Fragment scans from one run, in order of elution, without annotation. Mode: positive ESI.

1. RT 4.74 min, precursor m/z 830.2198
```
106.0655:46
133.0271:100
157.0082:33
157.0731:35
172.0354:33
195.0010:42
204.1041:41
250.9466:45
287.0754:34
289.0786:34
305.0940:42
315.1598:50
333.0882:43
335.0817:63
377.2440:35
441.2196:49
462.9952:36
478.8532:39
483.2537:42
504.0454:40
519.1255:39
520.0328:44
538.3550:36
540.1668:38
581.1069:41
582.7441:36
642.7474:37
662.2283:36
```

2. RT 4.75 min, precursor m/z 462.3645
```
102.0918:30
104.1008:34
106.0675:28
123.1236:39
128.1112:30
130.0513:28
133.0393:32
169.1215:36
195.0205:28
200.1428:31
209.0672:30
210.1131:48
219.1744:100
227.0889:34
231.9615:29
253.0976:33
258.2281:41
261.0998:30
266.1674:29
286.1826:31
332.2279:33
350.1296:29
358.2124:35
361.9551:31
362.2605:51
363.2773:30
443.2538:30
462.3644:45
```

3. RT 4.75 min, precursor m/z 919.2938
```
157.8173:16
175.9930:28
261.1146:18
286.1422:21
287.1935:16
321.9237:23
329.9717:17
339.9411:16
392.1351:16
393.1240:24
394.1693:16
398.9597:19
401.6994:16
413.9391:16
429.9317:17
433.9424:32
451.9573:20
453.9390:20
564.8901:17
565.9639:54
588.6929:17
657.9615:21
675.9784:20
677.9753:100
769.9780:21
789.9827:83
791.0051:23
872.7694:17
```

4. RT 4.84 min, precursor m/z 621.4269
```
158.9595:17
176.1503:20
221.0620:20
231.1196:19
243.0612:15
275.0937:14
290.8850:21
296.9620:16
318.2093:20
326.0894:20
339.2808:17
341.0538:25
341.2413:16
351.1022:13
352.2069:23
353.8111:15
364.9867:12
368.8831:17
375.7919:14
394.9783:14
406.4321:17
420.0746:12
423.1313:17
444.2851:12
610.8155:12
612.0114:26
619.0428:16
621.4203:100
```

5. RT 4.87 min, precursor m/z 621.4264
```
165.0645:6
171.0709:8
210.8842:6
214.0638:6
264.2791:10
294.0642:7
295.1950:7
318.3763:11
338.1126:10
348.1735:6
362.8948:10
366.1361:8
370.0079:6
384.9955:9
391.1471:6
418.8723:5
419.1248:6
454.8264:9
460.0622:7
496.2431:5
544.3660:6
544.8398:6
568.1021:6
570.0724:6
582.0527:8
602.2039:6
615.9520:5
621.4192:100
```

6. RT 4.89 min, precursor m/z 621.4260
```
155.0690:4
184.9697:3
191.1074:3
236.9103:3
238.9211:3
292.2001:3
292.9355:3
315.8880:4
331.1948:3
371.2491:3
395.0930:3
410.8658:3
415.3235:3
430.7101:3
432.4177:3
441.6628:3
445.4562:4
460.9076:3
468.8075:3
474.3830:4
475.4109:3
479.5685:3
514.6728:3
515.0115:4
545.3784:3
565.4293:3
599.3205:3
621.4171:100
```

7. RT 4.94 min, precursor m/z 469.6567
```
62.9275:36
106.0685:40
133.0282:100
134.0375:38
139.0890:35
140.0436:31
146.0635:44
159.9825:26
173.0708:34
174.0646:39
191.0883:72
197.0576:46
201.0703:38
202.0989:22
213.0633:39
215.8759:25
222.0842:26
249.0994:39
251.1139:26
307.0963:26
321.0701:29
325.1344:30
335.1184:22
336.2159:41
363.1755:35
369.2198:31
403.0530:28
413.0556:24
```

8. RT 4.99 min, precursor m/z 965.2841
```
106.0660:30
133.0298:100
150.0540:11
160.0429:26
160.0731:11
174.0567:23
201.0696:18
202.0987:24
223.1414:11
239.0935:12
250.0961:13
259.0792:14
279.1116:16
287.0804:23
292.0657:22
303.0777:15
306.1306:23
333.0842:25
334.1181:13
465.0990:40
466.1138:15
482.1186:16
482.1490:15
522.1366:11
615.1948:17
672.1979:24
874.0814:15
962.3795:11
```

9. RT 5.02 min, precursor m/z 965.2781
```
58.0630:23
82.0686:24
94.0657:23
106.0634:41
133.0290:100
160.0403:23
161.1349:24
174.0540:23
201.0700:39
202.0620:22
202.0975:21
238.0974:22
265.0627:22
276.2404:26
287.0872:47
292.0636:72
293.0889:24
295.1255:24
304.0937:20
305.0922:31
323.0847:20
334.0945:25
335.1154:20
349.1657:23
465.1058:69
467.1251:21
482.1462:28
772.6682:20
```

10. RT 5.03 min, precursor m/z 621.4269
```
70.9081:17
179.0413:18
185.1159:18
202.1468:22
251.1956:22
256.1183:15
271.0779:14
297.0683:20
336.0952:14
337.2054:17
351.1954:12
354.8526:16
366.1740:14
377.1280:18
381.1156:14
381.9086:16
386.2108:13
403.9322:17
412.8449:17
477.8311:22
486.0145:14
531.4183:15
546.1595:22
564.3083:18
616.3616:14
618.4338:16
619.4011:76
621.4235:100
```

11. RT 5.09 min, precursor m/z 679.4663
```
84.9165:17
161.0239:17
247.0962:20
259.3168:17
370.0425:16
392.9047:12
413.1608:16
437.2240:19
438.2150:14
453.9780:14
476.7923:14
483.1933:12
499.1693:10
546.1880:17
550.3076:15
551.3297:12
555.0098:16
556.2866:13
563.0802:14
574.8249:14
595.0701:15
655.2255:12
660.2073:15
668.4560:12
668.9089:12
676.2280:10
677.4292:12
679.4614:100
```

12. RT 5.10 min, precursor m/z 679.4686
```
137.0590:7
185.1150:11
215.1279:6
256.1535:6
271.1272:6
297.1988:7
307.0475:11
347.6909:8
360.8768:7
365.7287:8
366.2275:6
402.8731:8
406.4443:7
417.1835:7
438.9943:7
475.1768:6
481.1872:7
502.2375:7
513.2247:8
523.0374:6
525.1332:9
543.2382:10
570.6951:8
612.6765:8
643.2018:7
658.6840:7
663.4532:8
679.4584:100
```

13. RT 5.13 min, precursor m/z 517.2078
```
143.0222:17
173.0916:16
185.0970:16
190.1292:14
231.1438:18
233.0449:15
235.1735:20
286.2162:14
292.7618:23
294.0027:13
298.9512:16
300.1465:16
321.1379:14
324.6929:14
337.9588:13
341.6827:13
367.1039:14
368.8869:14
391.3753:13
417.1647:51
418.1677:15
437.1671:96
438.1845:21
457.1797:100
458.1825:49
459.1786:13
475.1748:19
484.2217:14
```

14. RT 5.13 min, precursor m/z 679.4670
```
184.1073:3
185.0834:3
185.1078:3
196.1450:3
219.0838:3
255.1478:3
274.1274:3
275.1432:4
289.1802:3
315.1139:4
317.1593:3
331.1007:3
349.9695:3
373.1038:3
395.0614:3
409.1411:3
426.1499:3
429.2946:3
457.1796:6
489.2405:3
501.1318:3
515.0749:4
517.8248:3
530.1116:3
587.8915:4
594.9824:3
607.3625:3
679.4610:100
```

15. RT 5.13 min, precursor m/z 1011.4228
```
433.1382:4
437.1759:18
438.1759:8
457.1776:73
458.1828:21
459.1848:5
475.1913:11
476.1927:7
517.1990:100
518.2010:24
519.2098:6
```

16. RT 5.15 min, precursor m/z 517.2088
```
226.0491:5
243.9243:5
275.9557:5
278.6967:5
285.1226:5
301.1227:5
311.1514:5
311.8188:7
321.1233:7
331.1111:6
337.0552:6
354.9497:6
355.0923:7
359.0864:5
417.1602:12
418.1730:14
424.1427:5
437.1741:49
438.1767:21
438.2476:6
455.1781:7
457.0823:5
457.1760:100
458.1867:36
459.1761:9
475.1960:13
476.1832:10
477.1913:7
```

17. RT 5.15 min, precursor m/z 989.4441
```
121.0647:36
171.0789:23
221.0965:16
261.1263:23
273.1245:20
275.1424:42
277.1585:45
279.1393:38
280.1412:18
289.1597:42
293.1549:32
299.1425:37
300.1455:15
307.1674:23
317.1524:100
318.1557:28
335.1641:46
336.1660:16
337.1623:21
353.1724:29
355.1675:19
357.1588:17
373.1758:29
377.1753:24
378.1739:20
395.1866:26
397.1791:19
415.1913:18
```

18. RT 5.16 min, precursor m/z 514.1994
```
96.0721:11
109.0479:9
187.0760:9
187.1168:9
196.7864:8
233.0993:9
246.1019:9
248.1324:12
252.1426:8
273.1229:9
290.1689:8
297.1675:9
321.1277:8
357.0865:8
367.1354:11
388.1724:9
394.1082:9
417.1560:18
417.1991:11
422.1366:9
429.2776:9
437.1715:73
437.4896:12
438.1694:24
442.1435:8
457.1806:100
458.1807:19
475.1913:9
```

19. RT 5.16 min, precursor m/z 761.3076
```
84.0456:31
183.0773:32
187.0787:31
227.0766:35
231.0860:33
233.1510:31
261.1291:34
265.1622:40
285.1293:33
298.8269:32
307.1656:36
317.1500:36
378.1045:32
391.1276:52
409.1327:40
424.1501:33
433.1240:36
434.1308:39
437.1732:37
450.1530:42
451.1414:100
452.1353:36
457.1733:66
471.1542:39
493.1547:55
517.1983:96
518.1987:39
518.2236:43
```

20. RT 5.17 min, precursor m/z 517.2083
```
130.0512:9
141.0226:9
157.0606:14
201.2451:10
272.1931:10
285.1397:8
301.1281:11
303.1121:11
339.2404:9
346.1004:9
357.1658:9
360.9409:10
369.1391:9
377.7737:9
384.2732:9
389.7193:10
417.1653:26
418.1833:11
437.1744:81
438.1804:23
439.1764:19
457.1732:100
457.4871:10
458.1813:38
459.2094:9
466.8918:9
475.1872:19
476.2010:19
```

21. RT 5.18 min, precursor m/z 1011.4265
```
384.6517:4
417.1760:4
424.1678:5
437.1758:13
438.1776:6
457.1806:70
458.1821:19
459.1857:5
475.1872:7
517.2010:100
518.2027:23
519.2068:6
```

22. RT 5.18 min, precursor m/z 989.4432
```
135.0809:54
145.0707:48
187.0761:63
221.0886:61
275.0985:46
275.1419:61
276.1465:44
277.1589:75
279.1418:89
289.1577:67
293.1475:53
297.1692:46
299.1464:38
307.1677:57
308.1798:48
317.1548:100
318.1546:66
335.1637:59
336.1643:41
337.1560:47
353.1730:70
355.1685:59
395.1836:67
397.1818:48
415.1875:48
417.1832:50
475.2014:42
495.2169:86
```

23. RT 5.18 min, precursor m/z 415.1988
```
44.9955:11
87.8613:11
91.0518:12
93.0760:13
107.0392:14
107.0855:13
108.0899:10
115.8537:12
116.0658:13
119.0859:100
120.0849:26
127.0007:14
133.0622:16
135.0717:14
171.0318:12
171.0812:11
185.0969:14
191.1157:11
219.8769:10
226.2289:15
246.0959:15
247.1242:11
274.1372:12
305.0765:18
346.8488:18
378.8847:13
388.2787:10
397.2162:11
```

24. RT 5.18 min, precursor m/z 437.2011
```
125.1303:58
133.0645:69
140.8549:66
143.0816:58
150.9503:60
171.0708:68
173.1047:63
187.0925:65
197.0826:71
207.0805:56
211.1016:84
215.0928:61
233.0844:100
241.0639:68
246.0990:61
257.1385:65
260.1109:60
261.1595:60
277.1275:69
279.1290:73
282.1364:53
296.1736:55
300.1050:84
303.1193:56
323.2456:61
357.1696:69
375.2287:66
379.2528:55
```

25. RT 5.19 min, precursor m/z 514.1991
```
109.0438:22
119.0546:22
119.9553:24
143.0864:21
161.0288:22
185.0052:24
201.0588:22
203.0875:22
209.0901:23
216.0103:20
247.1085:20
282.1297:22
301.1230:20
307.8639:19
347.2640:21
383.1504:20
397.0060:29
418.1676:24
437.1763:100
437.2236:29
438.1803:37
439.4654:24
457.1747:65
457.2870:21
458.1778:60
462.1090:19
475.1911:22
505.1227:21
```

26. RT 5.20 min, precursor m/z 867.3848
```
177.2271:5
275.8634:4
339.9558:4
414.4966:5
438.2023:5
440.2044:5
453.0750:5
453.1687:100
454.1708:38
455.1646:12
456.7585:6
502.8710:5
527.1830:5
536.5557:4
558.0425:5
```

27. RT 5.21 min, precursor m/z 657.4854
```
58.9689:24
105.0349:19
128.9619:26
133.0393:38
185.0103:42
207.0319:39
218.0687:49
235.1674:33
242.1901:20
243.1295:37
258.0011:36
301.1093:48
303.1122:31
342.8426:30
396.1303:42
431.2185:16
436.0925:30
437.1934:49
438.2017:100
438.5357:19
439.1971:70
445.8597:32
453.1555:19
470.0841:23
480.7768:22
514.2261:29
582.2110:48
654.4103:57
```

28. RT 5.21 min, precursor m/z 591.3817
```
108.1065:37
133.0301:65
155.0765:41
157.1180:45
172.0432:43
244.9048:30
247.9572:41
262.9025:38
266.0226:30
279.8811:41
283.0833:49
285.0020:27
285.0255:33
285.1599:36
293.1332:40
315.1705:40
389.9159:39
391.0958:37
434.2574:51
437.1697:27
486.2604:59
488.3385:31
505.0335:36
545.3600:65
546.3738:34
547.3791:35
589.4368:30
591.3785:100
```

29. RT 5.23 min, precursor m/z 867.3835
```
95.0468:8
128.8985:8
341.7155:4
396.0507:7
405.4814:6
410.0067:5
417.2725:5
418.7740:4
424.9671:5
432.8521:4
437.1974:6
438.1769:5
451.3732:5
453.1652:100
454.1688:40
454.9999:4
455.1647:12
455.2420:7
456.1741:6
457.1960:6
484.9135:4
538.9182:5
541.1335:6
565.8219:7
597.8204:5
621.0247:5
636.0986:6
710.3926:5
```

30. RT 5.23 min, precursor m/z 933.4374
```
206.7855:8
239.2564:10
241.0947:10
255.2335:8
260.1279:14
284.1389:9
296.0776:12
325.0945:8
342.6690:7
375.8958:9
379.8885:12
384.8975:11
437.0527:7
437.1938:100
438.1914:21
439.1740:9
441.2109:9
451.0349:7
478.1093:9
514.1805:8
565.7888:9
570.8228:7
587.2349:9
663.0475:8
664.0576:11
685.4291:9
711.7990:9
808.8365:10
```

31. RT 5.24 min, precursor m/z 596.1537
```
105.0315:18
117.0628:12
126.0432:18
132.0539:15
133.0281:100
134.0289:11
135.0346:14
140.9635:19
153.1196:22
172.0334:14
190.0385:11
216.1038:19
218.0127:12
222.0899:15
231.0801:17
285.1160:19
289.1393:19
291.0580:15
304.0621:16
327.9536:12
349.0724:16
368.8752:13
401.9105:12
437.1227:12
437.1939:27
438.1894:11
449.0758:19
592.3584:14
```

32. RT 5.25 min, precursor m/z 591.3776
```
133.0286:65
134.0331:25
211.1327:18
214.1102:23
238.0390:21
250.8614:20
286.1892:18
297.8956:29
298.8995:18
331.2165:17
336.0807:20
371.2568:18
378.8576:17
394.1560:14
398.8641:18
406.1673:15
411.4509:23
422.8611:15
430.2972:15
445.2840:23
467.7824:15
487.3317:27
488.3383:25
489.3108:18
503.9202:24
545.3712:19
589.1805:14
591.3729:100
```

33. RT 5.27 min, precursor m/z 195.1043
```
95.0488:60
105.0761:48
106.9096:46
121.0274:100
138.9482:35
148.1078:39
149.0596:73
156.9634:25
174.9768:43
180.1002:33
192.9830:22
```

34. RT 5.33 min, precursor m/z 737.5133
```
105.0696:36
124.9946:26
133.0270:100
134.0444:21
142.0338:26
174.0514:26
184.0965:21
191.0690:22
292.0575:24
329.1499:23
357.0833:38
447.2941:25
458.8805:25
464.9417:34
474.9947:24
508.3444:38
520.4552:25
574.7532:26
606.7252:25
622.4447:25
646.7552:22
647.1855:22
659.3533:28
660.5651:23
667.1083:23
686.1232:33
723.4226:21
735.9653:21
```

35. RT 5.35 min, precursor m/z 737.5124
```
133.0295:6
174.0565:5
187.0489:4
193.1184:4
214.0753:4
301.1540:6
309.1258:5
347.1268:6
357.2711:5
357.3012:5
383.1581:4
415.2870:4
417.2767:4
420.2009:5
438.2812:7
491.4218:4
515.8203:4
545.8107:7
567.8360:5
592.8916:4
600.8026:4
604.4082:5
613.5681:7
695.3235:4
702.8961:6
705.0294:5
734.3513:4
737.5028:100
```

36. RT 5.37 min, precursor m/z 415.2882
```
93.0818:48
103.0555:64
105.0675:61
106.0757:45
109.0995:47
119.0877:75
120.0874:49
122.1098:51
135.1185:45
141.0864:45
149.1341:49
167.1034:46
189.1233:48
195.1371:50
201.1632:47
202.1581:55
216.1779:67
221.1488:61
224.1561:52
229.2082:47
230.1945:47
231.2072:50
342.1757:48
358.2875:57
379.2218:56
396.2231:56
401.2206:49
413.2285:100
```

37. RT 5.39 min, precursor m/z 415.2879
```
78.9719:18
103.0636:18
107.0863:18
108.0878:20
109.0646:18
109.0978:21
119.0882:100
120.0881:19
130.0625:25
133.0690:23
135.0789:36
147.1152:39
161.1323:28
173.0653:20
173.1360:20
187.1468:24
188.0601:19
189.1643:18
201.1688:17
207.1434:22
229.1900:26
247.1710:21
255.1731:19
291.0071:23
317.1342:21
322.2657:18
348.0729:25
359.3015:20
```

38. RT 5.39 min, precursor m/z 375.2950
```
93.0700:27
95.8966:27
105.0719:51
107.0855:37
109.1020:36
119.0854:93
121.1013:62
131.0857:34
135.1190:76
145.1007:45
147.1177:100
149.1315:41
159.1122:34
161.1317:38
163.1451:58
173.1323:43
183.1152:43
189.1661:39
195.1398:28
201.1641:56
209.1489:35
211.1513:27
215.1839:73
229.1999:31
235.1682:34
243.2114:62
301.2149:28
357.2806:82
```

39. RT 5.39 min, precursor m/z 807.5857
```
151.1215:9
173.1360:11
187.1468:8
220.9376:8
238.9271:10
267.0297:8
270.9073:9
280.7706:10
282.2399:10
301.1712:8
388.2981:8
393.3185:9
401.4478:10
404.3601:8
413.2654:9
415.2849:100
416.2879:28
417.2768:10
433.2928:8
434.3011:9
489.2137:10
549.1588:9
579.7064:9
599.8904:10
599.9245:8
648.8567:8
737.4969:8
775.3087:8
```

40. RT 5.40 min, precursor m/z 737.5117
```
158.9543:54
190.0029:65
345.2159:72
349.2063:63
354.1891:61
366.7682:65
387.4671:50
390.2576:46
412.8447:44
432.7942:43
437.1885:100
438.1996:51
439.1982:53
444.9899:53
449.2446:46
455.1868:43
473.1654:47
476.2442:67
496.3223:63
511.1883:58
533.1704:50
562.8858:51
595.2490:43
603.0289:49
661.2346:56
668.2029:46
681.3657:54
695.9689:46
```

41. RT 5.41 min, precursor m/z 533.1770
```
116.0444:13
130.1375:15
134.9838:17
157.0057:16
177.9830:13
195.0872:12
213.1300:13
266.9453:18
270.9894:15
301.1058:13
317.2124:14
331.1513:14
339.2955:14
341.2339:16
361.2246:14
365.8961:16
406.8255:15
413.8647:14
416.2002:19
417.1631:17
437.1675:100
438.1892:15
439.1843:21
440.1417:15
443.8699:14
456.2280:14
461.1940:16
491.1970:13
```

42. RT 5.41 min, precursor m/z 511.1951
```
54.8998:60
131.0860:45
135.0810:71
145.0692:43
153.0959:45
159.0824:60
177.0972:43
181.0434:69
187.0081:43
187.0796:67
191.1130:43
203.0931:43
209.0873:62
225.1227:42
229.1073:42
233.1013:44
251.1400:54
260.1170:62
261.1251:100
264.1140:57
269.0958:43
275.1454:78
277.1595:74
279.1339:67
279.1779:69
302.1324:47
317.1591:77
318.1489:57
```

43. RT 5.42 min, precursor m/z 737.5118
```
192.0082:66
228.0978:86
236.9042:68
245.1352:86
248.0951:57
263.0994:77
354.8976:61
362.7354:86
366.8675:48
383.8910:50
398.9676:100
421.0337:55
428.2314:75
431.0159:75
437.1858:82
448.8063:70
448.8527:70
453.1681:59
459.9767:61
468.9067:55
496.8371:66
497.1832:73
510.1317:54
570.1957:59
579.2996:55
584.7204:57
658.9954:57
712.3466:98
```

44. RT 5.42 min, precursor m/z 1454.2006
```
141.0109:24
160.1561:21
221.0413:30
301.1230:21
314.2136:24
316.1393:23
409.3302:21
421.2257:23
437.1663:75
438.1715:25
455.1940:21
474.1513:25
527.2697:20
533.1713:100
534.1750:35
535.1786:66
536.1662:51
694.6940:21
702.6694:20
760.1442:22
787.0353:27
816.8322:25
840.9147:25
855.8187:25
943.9778:76
944.9831:50
1078.4556:24
1233.0928:19
```

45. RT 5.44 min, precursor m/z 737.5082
```
142.9531:35
183.0071:40
190.1457:38
197.1693:33
230.0980:29
253.0792:41
273.1561:31
288.9162:48
347.8838:27
363.1412:28
364.8119:34
418.2613:31
423.8809:35
445.0826:29
465.1089:35
494.0816:27
504.7427:34
519.4429:35
551.9986:38
560.7869:38
568.1018:38
587.3511:25
639.6983:26
676.3724:35
728.4468:38
735.2255:31
735.4804:38
737.5075:100
```

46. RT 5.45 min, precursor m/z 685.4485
```
156.9484:70
187.0980:82
207.0691:68
291.1601:63
301.1299:58
316.9537:52
331.2021:65
331.9994:60
337.1068:72
380.7738:80
392.8453:50
394.7964:73
438.1939:87
441.2112:48
457.3042:57
461.1641:63
468.1915:70
471.1202:67
474.2357:100
479.3203:83
507.2229:80
528.9254:52
531.8359:48
554.2969:40
602.7214:80
654.0946:57
682.4264:55
683.4459:60
```

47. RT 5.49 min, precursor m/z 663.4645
```
103.1263:26
120.0817:26
154.0940:26
228.1368:30
237.0297:27
250.1400:28
273.1758:30
295.1777:26
308.1188:26
319.2254:28
327.0821:26
330.1886:30
332.2314:40
356.9665:42
383.1376:50
384.1561:27
439.1999:86
440.2152:41
474.8020:28
495.2632:100
495.3596:32
495.6754:28
517.8881:28
531.1888:28
551.3332:61
552.3312:52
603.3860:28
607.3911:30
```

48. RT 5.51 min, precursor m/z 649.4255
```
193.0770:40
213.1125:31
226.9599:62
254.1283:42
278.1888:45
289.0515:41
309.1364:33
317.1344:32
324.1659:35
345.1237:31
369.3419:38
371.2875:56
375.0476:32
378.1723:44
419.0391:44
422.2188:36
431.3011:40
447.2686:41
460.9888:37
483.9895:62
486.2515:53
538.3643:46
546.3736:53
571.4082:36
572.0554:43
583.0708:42
604.4230:42
649.4168:100
```

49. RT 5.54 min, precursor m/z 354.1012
```
44.9021:33
94.0353:29
109.0563:30
117.0715:25
119.0732:26
132.0860:26
145.0753:37
158.0999:28
158.9746:53
160.0806:27
161.0747:27
162.0907:33
169.0785:56
172.0727:27
174.0926:59
175.0962:71
176.0664:44
177.0734:26
187.0587:26
188.1156:27
189.9756:27
193.1046:26
202.0761:26
203.0981:54
210.0785:25
256.0071:100
258.0019:27
260.0034:25
```

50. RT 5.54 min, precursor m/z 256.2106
```
131.0655:12
138.8355:5
154.0595:4
156.0808:16
160.0780:14
164.9340:17
168.1471:15
170.0935:9
171.1058:100
172.0771:13
172.1051:19
184.1134:16
185.1171:14
186.1137:13
187.1415:10
187.1851:11
198.1094:20
207.1721:14
208.9866:15
212.1055:9
225.1048:19
225.1585:5
240.1779:15
```

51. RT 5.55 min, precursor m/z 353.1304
```
105.0570:22
106.0658:29
117.0581:26
118.0647:26
119.0723:33
120.0462:19
120.0808:31
121.0533:36
130.0659:28
132.0796:22
134.0612:20
144.0819:33
145.0863:18
146.0948:24
158.9764:96
160.0792:24
160.9735:65
169.0796:44
174.0927:56
175.0965:31
187.0613:30
188.0689:24
189.0772:65
203.0926:100
205.1087:40
215.0907:30
256.0031:39
258.0010:20
```

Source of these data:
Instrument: maXis
This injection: extract: methanol; dose: 10 µM; run type: standard
Dataset: NIH Pharmacologically Active Library
